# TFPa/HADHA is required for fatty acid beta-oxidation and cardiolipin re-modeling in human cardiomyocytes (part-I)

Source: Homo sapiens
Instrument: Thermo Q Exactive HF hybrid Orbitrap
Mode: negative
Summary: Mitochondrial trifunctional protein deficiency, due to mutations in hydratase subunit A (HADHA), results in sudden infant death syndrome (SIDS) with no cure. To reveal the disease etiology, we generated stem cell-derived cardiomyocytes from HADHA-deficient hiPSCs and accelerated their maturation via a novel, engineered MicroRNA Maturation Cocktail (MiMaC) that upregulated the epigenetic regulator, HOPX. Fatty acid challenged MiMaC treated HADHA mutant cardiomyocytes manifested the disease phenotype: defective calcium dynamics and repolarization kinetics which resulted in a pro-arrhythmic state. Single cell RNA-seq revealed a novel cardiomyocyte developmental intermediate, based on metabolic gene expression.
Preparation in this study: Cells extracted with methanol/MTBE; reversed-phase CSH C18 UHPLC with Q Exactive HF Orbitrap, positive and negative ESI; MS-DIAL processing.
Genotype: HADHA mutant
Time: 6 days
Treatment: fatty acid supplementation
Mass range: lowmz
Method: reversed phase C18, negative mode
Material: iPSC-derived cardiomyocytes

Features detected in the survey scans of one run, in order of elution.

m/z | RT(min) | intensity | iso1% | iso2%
316.9844 | 0.43 | 1.8e5 | - | -
360.9897 | 0.43 | 1.4e5 | - | -
142.9741 | 0.44 | 8.1e5 | - | -
246.0747 | 0.44 | 6.3e5 | - | -
238.9937 | 0.44 | 6.2e5 | - | -
116.9333 | 0.44 | 4.7e5 | - | -
115.9195 | 0.44 | 4.6e5 | - | -
244.0645 | 0.44 | 3.9e5 | - | -
181.0086 | 0.44 | 3.8e5 | - | -
263.0126 | 0.44 | 3.3e5 | - | -
101.9325 | 0.44 | 2.9e5 | - | -
173.0711 | 0.44 | 2.2e5 | - | -
395.1497 | 0.44 | 2.0e5 | - | -
203.0820 | 0.44 | 9.1e5 | - | -
214.0506 | 0.44 | 8.7e5 | - | -
130.9430 | 0.44 | 7.1e5 | - | -
174.0552 | 0.44 | 5.5e5 | - | -
365.1394 | 0.44 | 3.7e5 | - | -
122.0347 | 0.44 | 3.5e5 | - | -
255.0097 | 0.44 | 3.5e5 | - | -
134.0348 | 0.44 | 3.3e5 | - | -
297.1343 | 0.44 | 2.7e5 | - | -
129.0044 | 0.44 | 2.7e5 | - | -
118.0035 | 0.44 | 2.6e5 | - | -
330.9999 | 0.44 | 2.5e5 | - | -
233.0024 | 0.44 | 2.4e5 | - | -
159.9747 | 0.44 | 2.2e5 | - | -
198.0587 | 0.44 | 2.1e5 | - | -
146.0237 | 0.44 | 2.0e5 | - | -
289.1081 | 0.44 | 1.9e5 | - | -
123.0188 | 0.44 | 1.6e5 | - | -
147.0441 | 0.44 | 1.5e5 | - | -
259.0975 | 0.45 | 6.9e5 | - | -
159.0555 | 0.45 | 4.5e5 | - | -
123.0439 | 0.45 | 3.9e5 | - | -
151.0390 | 0.45 | 3.7e5 | - | -
232.0589 | 0.45 | 3.1e5 | - | -
144.0192 | 0.45 | 2.1e5 | - | -
172.0395 | 0.45 | 2.0e5 | - | -
221.1180 | 0.45 | 1.6e5 | - | -
122.0318 | 0.45 | 1.4e5 | - | -
178.0613 | 0.46 | 2.2e5 | - | -
197.0714 | 0.46 | 1.9e5 | - | -
136.0505 | 0.46 | 1.7e5 | - | -
133.0508 | 0.46 | 1.7e5 | - | -
110.0348 | 0.46 | 1.7e5 | - | -
292.9659 | 0.46 | 1.6e5 | - | -
153.0548 | 0.46 | 1.5e5 | - | -
115.0753 | 0.46 | 1.4e5 | - | -
160.0506 | 0.46 | 1.3e5 | - | -
250.9890 | 0.46 | 1.3e5 | - | -
163.0326 | 0.46 | 7.6e5 | - | -
131.0603 | 0.46 | 7.5e5 | - | -
141.0001 | 0.46 | 5.2e5 | - | -
144.0444 | 0.46 | 4.1e5 | - | -
132.0556 | 0.46 | 3.7e5 | - | -
335.1289 | 0.46 | 3.6e5 | 20 | -
135.0441 | 0.46 | 3.0e5 | - | -
262.9762 | 0.46 | 2.8e5 | - | -
199.1334 | 0.46 | 1.5e5 | - | -
211.0970 | 0.46 | 1.3e5 | - | -
138.0298 | 0.46 | 1.2e5 | - | -
134.0712 | 0.46 | 1.2e5 | - | -
232.9751 | 0.47 | 4.1e5 | - | -
129.0910 | 0.47 | 1.9e5 | - | -
171.0666 | 0.47 | 1.7e5 | - | -
138.0185 | 0.48 | 8.7e5 | - | -
129.9746 | 0.48 | 4.1e5 | - | -
165.0401 | 0.48 | 1.5e5 | - | -
166.9776 | 0.49 | 3.7e5 | - | -
254.9116 | 0.49 | 2.1e5 | - | -
181.9733 | 0.49 | 1.5e5 | - | -
169.0861 | 0.49 | 1.5e5 | - | -
116.9273 | 0.49 | 6.0e5 | - | -
146.9648 | 0.49 | 5.6e5 | - | -
150.0008 | 0.49 | 4.9e5 | - | -
130.0399 | 0.49 | 4.3e5 | - | -
199.0759 | 0.49 | 2.5e5 | - | -
133.0396 | 0.49 | 1.7e5 | - | -
212.9277 | 0.49 | 1.5e5 | - | -
211.2264 | 0.49 | 1.5e5 | - | -
305.1185 | 0.49 | 1.5e5 | - | -
250.9563 | 0.49 | 1.4e5 | - | -
239.1287 | 0.50 | 9.5e5 | - | -
250.0477 | 0.50 | 3.4e5 | - | -
195.1384 | 0.50 | 1.6e5 | - | -
143.1066 | 0.51 | 4.6e5 | - | -
152.0343 | 0.51 | 1.7e5 | - | -
212.0967 | 0.51 | 1.3e5 | - | -
102.9556 | 0.51 | 1.2e5 | - | -
160.9345 | 0.52 | 1.6e5 | - | -
215.0323 | 0.52 | 1.2e5 | - | -
106.0398 | 0.53 | 5.7e5 | - | -
365.1183 | 0.53 | 2.6e5 | 25 | -
171.9460 | 0.53 | 1.4e5 | - | -
266.9889 | 0.53 | 1.2e5 | - | -
402.2609 | 0.54 | 3.3e5 | - | -
375.2419 | 0.54 | 2.5e5 | - | -
185.1110 | 0.55 | 3.8e5 | - | -
394.2629 | 0.55 | 1.2e5 | - | -
143.9903 | 0.55 | 2.7e5 | - | -
116.9712 | 0.55 | 2.6e5 | - | -
241.1805 | 0.55 | 1.5e5 | - | -
143.9145 | 0.56 | 4.0e5 | - | -
214.6854 | 0.56 | 1.4e5 | - | -
212.1324 | 0.57 | 6.9e5 | 9 | -
381.2282 | 0.57 | 1.3e5 | - | -
194.9053 | 0.57 | 1.2e5 | - | -
273.0922 | 0.58 | 5.1e5 | 16 | -
122.0347 | 0.58 | 2.5e5 | - | -
121.9428 | 0.58 | 1.6e5 | - | -
212.0839 | 0.58 | 7.5e5 | - | -
119.9458 | 0.58 | 3.8e5 | - | -
370.2599 | 0.58 | 2.2e5 | 16 | -
212.0554 | 0.58 | 1.7e5 | - | -
265.1479 | 0.59 | 9.5e5 | - | -
140.9999 | 0.59 | 4.3e5 | - | -
218.0059 | 0.59 | 1.4e5 | - | -
297.1529 | 0.60 | 6.1e5 | - | -
223.0277 | 0.60 | 2.6e5 | - | -
239.0593 | 0.60 | 8.8e5 | - | -
270.9748 | 0.60 | 1.6e5 | - | -
181.0086 | 0.60 | 1.4e5 | - | -
492.1811 | 0.61 | 5.2e5 | 32 | -
120.0555 | 0.61 | 4.7e5 | - | -
378.2759 | 0.61 | 1.8e5 | - | -
108.5686 | 0.62 | 8.7e5 | - | -
459.2611 | 0.62 | 8.1e5 | - | -
105.0624 | 0.62 | 6.8e5 | - | -
289.1791 | 0.62 | 6.6e5 | - | -
358.2127 | 0.62 | 4.9e5 | - | -
535.2307 | 0.62 | 4.3e5 | - | -
108.8171 | 0.62 | 4.1e5 | - | -
809.5193 | 0.62 | 3.9e5 | - | -
102.5552 | 0.62 | 3.8e5 | - | -
105.0646 | 0.62 | 3.3e5 | - | -
117.9274 | 0.62 | 2.7e5 | - | -
136.8906 | 0.62 | 2.7e5 | - | -
102.5572 | 0.62 | 2.0e5 | - | -
100.6465 | 0.62 | 2.0e5 | - | -
108.8193 | 0.62 | 1.8e5 | - | -
448.2453 | 0.62 | 1.6e5 | - | -
105.3134 | 0.62 | 1.2e5 | - | -
212.0189 | 0.63 | 7.3e5 | - | -
214.0799 | 0.63 | 6.1e5 | - | -
116.0242 | 0.63 | 3.1e5 | - | -
534.2276 | 0.64 | 6.8e5 | - | -
142.0399 | 0.65 | 2.0e5 | - | -
365.1182 | 0.65 | 2.1e5 | - | -
473.2181 | 0.66 | 2.9e5 | - | -
299.0806 | 0.68 | 3.1e5 | - | -
122.0347 | 0.68 | 2.5e5 | - | -
388.2605 | 0.68 | 1.9e5 | - | -
396.1461 | 0.68 | 1.2e5 | - | -
225.1855 | 0.68 | 1.9e5 | - | -
233.1031 | 0.69 | 2.5e5 | - | -
212.0967 | 0.69 | 1.4e5 | - | -
173.1036 | 0.70 | 1.4e5 | - | -
374.2913 | 0.71 | 7.0e5 | 22 | -
397.2345 | 0.71 | 2.4e5 | - | -
350.2467 | 0.71 | 1.9e5 | - | -
360.2756 | 0.71 | 1.5e5 | - | -
100.9323 | 0.72 | 1.0e6 | - | -
197.0965 | 0.72 | 8.2e5 | - | -
340.2492 | 0.72 | 8.1e5 | - | -
271.2279 | 0.72 | 7.9e5 | - | -
212.1292 | 0.72 | 6.6e5 | - | -
143.9145 | 0.72 | 6.4e5 | - | -
134.8935 | 0.72 | 5.8e5 | - | -
106.0398 | 0.72 | 5.7e5 | - | -
132.0192 | 0.72 | 5.5e5 | 10 | -
225.1492 | 0.72 | 3.8e5 | - | -
295.2278 | 0.72 | 3.1e5 | - | -
410.1620 | 0.72 | 2.0e5 | - | -
160.8410 | 0.72 | 2.0e5 | - | -
136.8906 | 0.72 | 1.7e5 | - | -
313.0786 | 0.73 | 9.6e5 | - | -
130.0399 | 0.73 | 4.5e5 | - | -
356.2811 | 0.73 | 4.2e5 | - | -
227.2014 | 0.73 | 3.8e5 | - | -
223.1701 | 0.73 | 2.4e5 | - | -
297.2434 | 0.73 | 2.3e5 | - | -
205.1229 | 0.73 | 1.6e5 | - | -
212.0207 | 0.74 | 5.5e5 | - | -
139.0390 | 0.74 | 4.1e5 | - | -
120.0555 | 0.75 | 4.1e5 | - | -
162.8382 | 0.75 | 1.8e5 | - | -
188.9710 | 0.75 | 1.6e5 | - | -
119.9458 | 0.76 | 4.9e5 | - | -
136.0505 | 0.76 | 1.3e5 | - | -
212.0557 | 0.77 | 1.9e5 | - | -
122.0347 | 0.78 | 2.5e5 | - | -
141.0000 | 0.79 | 4.6e5 | - | -
121.9428 | 0.79 | 1.8e5 | - | -
212.0590 | 0.81 | 4.4e5 | - | -
143.9904 | 0.81 | 2.4e5 | - | -
122.0347 | 0.83 | 2.1e5 | - | -
325.1842 | 0.84 | 5.0e5 | - | -
212.0174 | 0.85 | 6.8e5 | - | -
127.0001 | 0.86 | 7.0e5 | - | -
212.0205 | 0.86 | 5.2e5 | - | -
116.9713 | 0.86 | 3.2e5 | - | -
122.0347 | 0.86 | 2.3e5 | - | -
127.0001 | 0.89 | 7.0e5 | - | -
212.1282 | 0.89 | 5.3e5 | - | -
342.2649 | 0.92 | 1.3e5 | - | -
100.9323 | 0.92 | 7.6e5 | - | -
120.0555 | 0.92 | 4.8e5 | - | -
273.0922 | 0.92 | 2.1e5 | 15 | -
199.1698 | 0.93 | 1.0e6 | 15 | -
545.1870 | 0.93 | 5.0e5 | 32 | 35
555.2156 | 0.93 | 2.6e5 | 30 | -
569.2313 | 0.94 | 5.3e5 | 30 | -
572.2059 | 0.94 | 3.9e5 | 37 | -
212.1316 | 0.95 | 6.9e5 | - | -
119.9458 | 0.95 | 4.3e5 | - | -
253.2171 | 0.95 | 2.2e5 | - | -
356.2808 | 0.96 | 5.5e5 | 23 | -
353.2124 | 0.96 | 3.7e5 | 30 | -
212.0524 | 0.97 | 1.4e5 | - | -
118.9683 | 0.97 | 1.2e5 | - | -
483.3556 | 0.98 | 1.5e5 | 18 | -
456.3354 | 0.98 | 1.4e5 | - | -
127.0001 | 0.99 | 6.9e5 | - | -
106.0398 | 0.99 | 5.4e5 | - | -
233.1544 | 1.00 | 7.6e5 | 19 | -
339.1999 | 1.00 | 7.5e5 | 24 | 4
480.3810 | 1.00 | 2.0e5 | 39 | -
466.3651 | 1.00 | 1.6e5 | - | -
143.9145 | 1.00 | 5.2e5 | - | -
509.2889 | 1.00 | 2.5e5 | - | -
297.2435 | 1.01 | 5.4e5 | 21 | -
100.9323 | 1.02 | 8.2e5 | - | -
212.0213 | 1.02 | 4.5e5 | - | -
500.2787 | 1.02 | 4.0e5 | 34 | -
500.3600 | 1.02 | 2.0e5 | 28 | -
354.2650 | 1.02 | 1.8e5 | - | -
140.9999 | 1.03 | 4.5e5 | 7 | -
212.9268 | 1.03 | 1.2e5 | - | -
212.0180 | 1.03 | 6.7e5 | - | -
303.2330 | 1.04 | 1.6e5 | 19 | -
127.0001 | 1.06 | 6.8e5 | - | -
107.0238 | 1.06 | 2.2e5 | - | -
116.9273 | 1.06 | 9.9e5 | - | -
132.0192 | 1.06 | 5.7e5 | - | -
106.0398 | 1.06 | 5.4e5 | - | -
212.1280 | 1.07 | 5.3e5 | - | -
279.2329 | 1.07 | 2.8e5 | 25 | -
225.1856 | 1.07 | 2.5e5 | - | -
221.1544 | 1.08 | 1.6e5 | - | -
212.1338 | 1.09 | 4.7e5 | - | -
122.0348 | 1.09 | 2.7e5 | - | -
212.0966 | 1.09 | 1.3e5 | - | -
250.1449 | 1.10 | 3.2e5 | - | -
100.9323 | 1.12 | 9.4e5 | - | -
119.9458 | 1.13 | 4.4e5 | - | -
246.9812 | 1.13 | 1.8e5 | - | -
143.9904 | 1.14 | 1.9e5 | - | -
121.9428 | 1.14 | 1.9e5 | - | -
136.0505 | 1.14 | 1.5e5 | - | -
127.0001 | 1.14 | 6.6e5 | - | -
106.0398 | 1.14 | 5.4e5 | - | -
213.1854 | 1.14 | 4.2e5 | 15 | -
116.9712 | 1.14 | 2.9e5 | - | -
212.1337 | 1.18 | 5.6e5 | 10 | -
212.0864 | 1.19 | 9.0e5 | - | -
106.0398 | 1.19 | 5.5e5 | - | -
212.0163 | 1.20 | 7.5e5 | 9 | -
140.9999 | 1.20 | 5.0e5 | - | -
546.2817 | 1.20 | 9.0e5 | 28 | -
522.2369 | 1.20 | 5.9e5 | 20 | 31
143.9145 | 1.20 | 5.1e5 | - | -
628.2853 | 1.20 | 4.3e5 | 29 | -
549.2561 | 1.20 | 4.2e5 | 17 | -
486.2604 | 1.20 | 3.3e5 | 27 | -
532.2661 | 1.20 | 2.9e5 | - | -
604.2409 | 1.20 | 2.3e5 | - | -
951.5466 | 1.20 | 2.1e5 | 40 | -
116.0694 | 1.20 | 2.0e5 | - | -
622.2682 | 1.20 | 1.8e5 | - | -
929.5655 | 1.20 | 1.8e5 | 81 | -
473.2825 | 1.20 | 1.7e5 | - | -
105.0446 | 1.20 | 1.7e5 | - | -
614.2694 | 1.20 | 1.6e5 | - | -
131.0351 | 1.20 | 1.3e5 | - | -
568.2637 | 1.20 | 1.2e5 | - | -
554.3464 | 1.21 | 1.8e5 | - | -
431.1926 | 1.21 | 1.3e5 | - | -
144.0556 | 1.22 | 3.3e5 | - | -
127.0001 | 1.23 | 7.2e5 | - | -
212.1310 | 1.23 | 7.1e5 | 11 | -
106.0398 | 1.25 | 5.8e5 | - | -
165.0399 | 1.25 | 4.9e5 | - | -
251.2017 | 1.25 | 3.6e5 | 21 | -
143.9903 | 1.25 | 2.5e5 | - | -
212.0194 | 1.26 | 6.7e5 | - | -
301.1597 | 1.27 | 4.5e5 | - | -
458.3489 | 1.28 | 3.5e5 | 25 | -
211.2278 | 1.28 | 1.8e5 | - | -
212.9262 | 1.28 | 1.8e5 | - | -
554.2892 | 1.28 | 1.3e5 | - | -
212.0556 | 1.29 | 2.2e5 | - | -
212.0160 | 1.30 | 6.4e5 | - | -
212.1288 | 1.31 | 6.5e5 | 11 | -
106.0398 | 1.31 | 5.6e5 | 5 | -
299.2016 | 1.31 | 2.8e5 | 23 | -
236.9711 | 1.31 | 1.3e5 | - | -
344.2806 | 1.32 | 3.6e5 | 10 | -
134.0348 | 1.32 | 2.4e5 | - | -
134.0712 | 1.32 | 1.2e5 | - | -
212.0203 | 1.32 | 5.5e5 | - | -
599.3208 | 1.32 | 4.4e5 | 34 | -
530.3016 | 1.33 | 1.3e5 | - | -
540.3310 | 1.34 | 4.6e5 | 28 | -
452.2787 | 1.34 | 1.6e5 | - | -
208.3537 | 1.34 | 1.3e5 | - | -
215.8948 | 1.34 | 1.2e5 | - | -
580.3623 | 1.36 | 3.9e5 | 30 | -
266.1789 | 1.37 | 1.3e5 | - | -
212.0183 | 1.38 | 7.4e5 | - | -
140.9999 | 1.38 | 4.6e5 | - | -
478.2939 | 1.38 | 1.6e5 | - | -
116.9332 | 1.38 | 1.4e5 | - | -
212.1330 | 1.39 | 6.6e5 | - | -
121.9428 | 1.39 | 1.7e5 | - | -
116.9273 | 1.40 | 9.1e5 | - | -
484.3646 | 1.41 | 4.9e5 | - | -
122.0348 | 1.41 | 2.3e5 | - | -
361.1874 | 1.41 | 1.6e5 | - | -
214.0796 | 1.42 | 5.1e5 | - | -
212.0966 | 1.42 | 1.6e5 | - | -
135.0347 | 1.42 | 1.6e5 | - | -
212.0158 | 1.43 | 6.2e5 | - | -
470.3487 | 1.43 | 1.7e5 | - | -
485.3677 | 1.43 | 1.5e5 | - | -
208.3662 | 1.43 | 1.2e5 | - | -
489.2599 | 1.44 | 7.0e5 | 34 | -
115.0289 | 1.44 | 1.3e5 | - | -
480.2734 | 1.44 | 1.8e5 | - | -
106.0398 | 1.45 | 5.5e5 | - | -
116.9273 | 1.46 | 9.5e5 | - | -
212.1328 | 1.46 | 6.3e5 | 11 | -
186.1129 | 1.46 | 2.0e5 | - | -
171.1018 | 1.46 | 1.7e5 | - | -
389.1255 | 1.46 | 1.7e5 | - | -
566.3466 | 1.46 | 1.3e5 | 18 | -
212.0199 | 1.47 | 6.5e5 | 10 | -
234.9754 | 1.47 | 3.0e5 | - | -
181.0085 | 1.47 | 1.3e5 | - | -
127.0001 | 1.47 | 7.7e5 | - | -
580.3623 | 1.47 | 5.0e5 | 29 | -
697.3576 | 1.47 | 1.4e5 | - | -
301.1597 | 1.48 | 9.9e5 | 25 | -
478.2941 | 1.50 | 3.3e5 | 30 | -
119.9458 | 1.50 | 4.8e5 | - | -
140.9999 | 1.50 | 4.3e5 | - | -
568.3624 | 1.52 | 7.7e5 | 35 | -
554.3466 | 1.52 | 2.0e5 | - | -
327.2330 | 1.53 | 7.6e5 | 21 | -
530.2893 | 1.53 | 1.5e5 | - | -
106.0398 | 1.54 | 5.5e5 | - | -
116.9273 | 1.55 | 8.6e5 | - | -
121.9428 | 1.55 | 1.9e5 | - | -
212.0524 | 1.55 | 1.2e5 | - | -
436.2835 | 1.56 | 7.7e5 | 24 | -
339.2329 | 1.56 | 4.0e5 | 25 | -
212.0164 | 1.58 | 7.0e5 | - | -
186.1130 | 1.58 | 1.7e5 | - | -
127.0001 | 1.58 | 7.4e5 | - | -
106.0398 | 1.58 | 5.0e5 | 6 | -
299.0061 | 1.58 | 1.5e5 | - | -
116.9273 | 1.59 | 8.3e5 | - | -
506.2889 | 1.59 | 3.3e5 | 25 | -
143.9903 | 1.59 | 2.1e5 | - | -
116.9712 | 1.61 | 3.2e5 | - | -
254.2206 | 1.61 | 2.8e5 | - | -
556.3045 | 1.61 | 2.3e5 | 24 | -
122.0348 | 1.62 | 2.4e5 | - | -
212.0152 | 1.64 | 6.1e5 | - | -
212.0522 | 1.64 | 1.3e5 | - | -
212.1001 | 1.64 | 1.2e5 | - | -
212.0933 | 1.65 | 2.2e5 | - | -
141.0000 | 1.66 | 4.7e5 | - | -
571.3376 | 1.66 | 2.4e5 | 29 | -
494.3255 | 1.66 | 1.7e5 | 32 | -
123.0552 | 1.66 | 1.5e5 | - | -
112.9843 | 1.67 | 1.3e5 | - | -
544.3180 | 1.67 | 5.5e5 | 30 | 30
109.0395 | 1.67 | 4.8e5 | - | -
331.2674 | 1.67 | 3.0e5 | 13 | -
650.3658 | 1.67 | 3.0e5 | 22 | -
636.3501 | 1.67 | 2.9e5 | 40 | -
505.2550 | 1.67 | 2.3e5 | 18 | -
570.3416 | 1.67 | 2.2e5 | - | -
626.3213 | 1.67 | 1.4e5 | - | -
652.3457 | 1.67 | 1.3e5 | - | -
212.1279 | 1.69 | 5.3e5 | - | -
212.9278 | 1.69 | 1.6e5 | - | -
211.2264 | 1.69 | 1.5e5 | - | -
462.2993 | 1.71 | 7.5e5 | 25 | -
